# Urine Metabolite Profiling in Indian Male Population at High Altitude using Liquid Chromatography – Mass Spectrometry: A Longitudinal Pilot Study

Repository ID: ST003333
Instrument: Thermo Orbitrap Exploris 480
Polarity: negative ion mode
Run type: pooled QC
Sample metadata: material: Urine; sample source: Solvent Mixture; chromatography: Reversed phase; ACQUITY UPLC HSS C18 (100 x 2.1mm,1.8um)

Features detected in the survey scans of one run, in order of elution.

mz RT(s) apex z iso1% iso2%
433.0243 65 2.9e6 - - -
457.0940 65 2.9e6 - - -
165.0048 65 2.2e6 - - -
601.0419 65 2.1e6 - - -
203.9963 66 7.7e6 - - -
124.0149 66 4.9e6 - - -
168.0174 66 4.4e6 - - -
357.0298 66 4.0e6 - - -
248.0224 66 3.9e6 - - -
467.0892 66 3.0e6 - - -
623.0244 66 2.8e6 - - -
286.9692 67 8.7e6 - - -
173.0561 67 6.3e6 - - -
204.0869 67 4.1e6 - - -
344.1085 67 3.7e6 - - -
217.0821 67 3.0e6 - - -
138.0192 68 1.7e7 - - -
166.0140 68 9.2e6 - - -
116.0350 68 9.1e6 - - -
224.9701 68 7.3e6 - - -
159.0293 68 6.3e6 1 12 -
135.0308 68 6.1e6 - - -
177.0398 68 6.1e6 - - -
442.0755 68 4.5e6 - - -
142.0505 68 4.3e6 - - -
317.0502 68 3.9e6 - - -
337.0763 68 3.2e6 - - -
204.0504 68 3.2e6 - - -
217.0344 68 3.0e6 - - -
180.0323 68 3.0e6 - - -
188.1033 68 2.7e6 - - -
339.0311 68 2.6e6 - - -
204.0328 68 2.1e6 - - -
156.0297 68 2.0e6 - - -
188.0016 68 1.6e7 - - -
216.9085 68 8.6e6 - - -
278.0870 68 5.0e6 - - -
335.0541 68 3.4e6 1 31 -
398.0494 68 3.2e6 - - -
384.0372 68 3.1e6 - - -
300.0826 68 3.1e6 - - -
189.9809 68 2.5e6 - - -
241.0014 68 2.0e6 - - -
180.0329 69 1.6e7 - - -
194.9266 69 1.0e7 - - -
323.0429 69 4.9e6 - - -
367.0323 69 2.4e6 - - -
326.9417 69 2.3e6 - - -
522.0142 69 2.1e6 - - -
424.0472 70 1.5e7 1 14 10
115.0033 70 8.7e6 1 5 -
421.0008 70 4.8e6 - - -
387.0335 70 4.0e6 - - -
448.0747 70 3.2e6 - - -
350.1077 70 2.7e6 - - -
288.9860 71 8.4e6 - - -
220.9864 71 6.6e6 - - -
534.0691 71 4.9e6 - - -
205.0344 71 4.9e6 - - -
240.0503 72 1.0e7 1 14 -
440.0098 72 4.7e6 - - -
641.1292 72 2.6e6 - - -
293.0324 73 1.5e7 1 15 -
238.0381 73 8.8e6 - - -
130.0506 73 6.2e6 - - -
220.9752 73 4.6e6 - - -
102.0558 73 3.2e6 - - -
342.0427 73 2.4e6 - - -
497.0998 73 2.3e6 - - -
268.9962 74 1.7e7 - - -
188.0558 74 1.3e7 - - -
173.0924 74 7.9e6 1 18 -
472.0794 74 5.3e6 - - -
210.0432 74 4.8e6 - - -
192.9804 74 4.0e6 - - -
190.9649 74 3.3e6 - - -
178.9648 74 3.2e6 - - -
374.1123 74 2.8e6 - - -
164.0380 74 2.7e6 1 19 -
274.0557 74 2.0e6 - - -
303.0822 75 1.1e7 1 12 -
216.0980 75 1.0e7 1 13 -
401.0491 75 1.0e7 1 12 -
285.0715 75 7.7e6 1 10 -
173.0812 75 5.0e6 1 15 -
419.0927 75 3.2e6 - - -
236.9701 75 3.1e6 - - -
137.0352 75 3.1e6 - - -
172.0609 75 2.6e6 - - -
351.0375 75 2.5e6 - - -
422.0745 75 2.4e6 - - -
265.0554 75 2.4e6 - - -
145.0614 75 2.4e6 - - -
170.0452 75 1.9e6 - - -
236.0779 76 2.6e6 - - -
171.0405 77 1.4e7 1 7 -
188.0557 77 1.2e7 1 11 -
258.0608 77 8.0e6 1 12 -
206.9960 77 5.8e6 - - -
206.9596 77 3.8e6 - - -
516.0753 78 5.9e6 1 18 -
180.0520 78 4.3e6 - - -
100.0402 78 3.8e6 - - -
159.0656 78 3.7e6 - - -
127.0510 78 3.0e6 - - -
206.0482 78 2.1e6 - - -
232.0275 79 1.3e7 1 11 -
369.0059 79 6.9e6 1 14 -
292.9573 79 4.6e6 - - -
129.0215 79 2.0e6 - - -
359.0968 80 8.6e6 1 16 -
506.1243 80 7.2e6 1 19 -
430.0755 80 4.2e6 - - -
354.0267 80 2.7e6 - - -
120.0121 80 2.0e6 - - -
457.0640 80 2.0e6 - - -
270.9754 81 2.7e6 - - -
173.0038 81 2.1e6 - - -
189.0397 82 1.2e7 - - -
411.0585 82 1.2e7 1 15 -
151.0606 82 5.9e6 - - -
480.0579 82 4.4e6 1 17 -
556.1068 82 2.9e6 - - -
606.0896 82 2.2e6 - - -
544.0591 83 1.1e7 1 14 -
470.0413 83 8.9e6 - - -
344.0100 83 4.3e6 1 13 -
320.9579 83 3.8e6 - - -
263.0080 83 3.4e6 - - -
342.9396 83 2.7e6 - - -
220.9752 83 2.4e6 - - -
567.1114 83 2.2e6 - - -
419.0315 83 2.2e6 - - -
418.9886 83 2.1e6 - - -
174.0765 84 7.9e6 1 11 -
527.0803 84 2.6e6 - - -
130.0223 85 7.8e6 1 5 -
120.0122 85 4.8e6 - - -
401.0490 85 4.8e6 - - -
147.0658 85 4.8e6 - - -
702.1163 85 3.0e6 - - -
119.0169 85 2.7e6 - - -
628.0984 85 2.4e6 - - -
555.0637 85 2.0e6 - - -
125.0241 86 7.8e6 - - -
479.0151 86 7.1e6 1 15 -
187.0240 86 4.7e6 1 10 -
285.0715 86 3.7e6 - - -
237.0064 87 4.1e6 - - -
134.0607 87 3.7e6 - - -
286.1033 87 3.5e6 - - -
191.0189 88 9.9e6 - - -
175.0241 88 5.9e6 - - -
317.0501 88 5.3e6 - - -
287.0397 88 4.3e6 - - -
245.1132 88 3.0e6 - - -
157.0136 88 2.7e6 - - -
279.0710 89 9.2e6 1 14 -
257.0768 89 8.0e6 - - -
218.0661 89 6.2e6 1 11 -
167.0343 89 5.0e6 - - -
516.0754 89 4.1e6 - - -
280.0848 89 3.6e6 - - -
148.9909 89 3.4e6 - - -
172.0608 89 2.8e6 - - -
105.0013 89 2.8e6 - - -
641.2021 89 2.3e6 1 24 -
418.1085 90 1.1e7 1 18 -
275.0696 90 2.8e6 - - -
162.0224 91 3.1e6 - - -
325.9998 91 2.3e6 - - -
172.0608 92 5.1e6 - - -
323.0178 92 4.4e6 - - -
250.0744 92 3.0e6 1 14 -
223.0272 92 2.8e6 - - -
177.0397 92 2.8e6 - - -
285.9684 92 2.5e6 - - -
289.0554 92 2.4e6 - - -
307.9504 92 2.2e6 - - -
301.0555 92 2.0e6 - - -
197.0672 93 1.5e7 1 9 8
311.9840 93 2.2e6 - - -
298.0412 93 2.2e6 - - -
250.0380 94 8.1e6 - - -
101.0242 94 5.1e6 - - -
176.9856 95 3.6e6 - - -
308.0797 95 3.0e6 1 13 -
129.0554 95 2.1e6 - - -
147.0658 96 1.3e7 1 9 -
126.0306 96 9.0e6 - - -
173.9859 96 3.6e6 - - -
217.9756 97 8.2e6 1 8 -
524.0514 97 4.7e6 1 22 -
496.0568 97 4.3e6 1 13 -
323.9841 97 3.5e6 - - -
173.0448 97 2.6e6 - - -
715.0401 97 2.0e6 - - -
260.0121 98 2.5e6 - - -
243.0976 98 2.0e6 - - -
785.0810 98 1.9e6 1 26 -
